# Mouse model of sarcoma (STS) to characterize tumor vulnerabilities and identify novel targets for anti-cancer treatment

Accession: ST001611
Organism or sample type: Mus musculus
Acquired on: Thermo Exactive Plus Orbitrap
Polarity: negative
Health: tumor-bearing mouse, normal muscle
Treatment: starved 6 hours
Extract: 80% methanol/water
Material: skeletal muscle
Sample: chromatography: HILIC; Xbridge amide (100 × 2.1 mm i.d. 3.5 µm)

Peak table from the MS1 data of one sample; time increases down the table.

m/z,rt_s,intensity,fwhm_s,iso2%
169.087,511,8.7e3,21,-
146.065,511,7.9e3,21,-
161.011,512,4.6e4,27,-
175.025,512,4.2e4,26,-
221.060,512,3.6e4,9,-
147.030,512,3.0e4,23,-
241.059,512,2.6e4,16,-
131.083,512,2.6e4,22,-
155.002,512,2.6e4,29,-
238.982,512,2.4e4,24,-
129.019,512,2.4e4,25,-
301.081,512,2.4e4,5,-
252.970,512,2.4e4,23,-
416.023,512,2.1e4,25,-
378.982,512,1.8e4,20,-
165.041,512,1.8e4,24,-
381.056,512,1.6e4,8,-
158.926,512,1.6e4,20,-
506.992,512,1.6e4,24,-
145.098,512,1.4e4,25,-
349.045,512,1.4e4,22,-
479.033,512,1.3e4,6,-
135.019,512,1.3e4,17,-
340.994,512,1.3e4,23,-
178.985,512,1.3e4,23,-
268.086,512,1.0e4,9,-
171.020,512,1.0e4,24,-
387.118,512,1.0e4,17,-
392.904,512,9.6e3,17,-
256.903,512,9.4e3,21,-
234.976,512,9.2e3,21,-
211.001,512,8.5e3,18,-
118.005,512,7.6e3,23,-
274.141,513,2.1e5,9,-
216.929,513,5.7e4,25,-
178.960,513,4.2e4,24,-
339.993,513,2.2e4,26,-
271.117,513,1.8e4,7,-
158.127,513,1.6e4,26,-
116.935,513,1.5e4,25,-
160.962,513,1.5e4,23,-
746.286,513,1.4e4,7,-
441.033,513,1.3e4,19,-
141.022,513,1.2e4,20,-
296.123,513,1.2e4,11,-
246.146,513,1.1e4,7,-
246.951,513,1.1e4,18,-
272.150,513,1.1e4,18,-
145.051,513,9.6e3,25,-
145.014,513,9.3e3,21,-
168.999,513,8.8e3,22,-
102.056,513,8.6e3,21,-
131.071,513,8.0e3,23,-
131.091,513,7.8e3,20,-
144.111,513,7.4e3,23,-
149.061,513,7.2e3,22,-
205.160,513,6.9e3,21,-
258.039,513,6.9e3,20,-
167.044,513,6.7e3,17,-
236.958,513,6.6e3,7,-
157.051,513,6.5e3,20,-
119.017,515,2.0e5,26,-
174.947,515,1.8e5,26,-
244.167,515,2.4e4,10,-
203.030,515,2.4e4,27,-
264.474,515,1.9e4,20,-
157.087,515,1.6e4,26,-
141.011,515,1.4e4,8,-
341.026,515,1.4e4,22,-
120.017,515,1.2e4,23,-
136.950,515,1.2e4,19,-
189.088,515,1.2e4,9,-
588.982,515,1.2e4,19,-
521.983,515,1.1e4,20,-
175.947,515,1.1e4,23,-
120.067,515,1.1e4,9,-
185.118,515,9.3e3,21,-
183.103,515,9.2e3,23,-
159.010,515,8.8e3,20,-
312.464,515,7.4e3,21,-
178.088,515,6.5e3,21,-
112.041,515,6.2e3,21,-
178.973,516,1.0e5,26,-
176.949,516,3.5e4,21,-
252.102,516,3.1e4,7,-
302.147,516,2.6e4,6,-
331.163,516,2.3e4,8,-
373.210,516,1.9e4,6,-
152.927,516,1.9e4,21,-
909.926,516,1.6e4,6,-
210.959,516,1.6e4,23,-
909.693,516,1.2e4,7,-
307.151,516,1.0e4,7,-
844.792,516,9.8e3,7,-
237.993,516,9.5e3,20,-
213.144,516,8.7e3,23,-
160.912,516,6.9e3,23,-
128.072,516,6.6e3,20,-
357.179,516,6.4e3,11,-
260.125,518,7.4e4,18,-
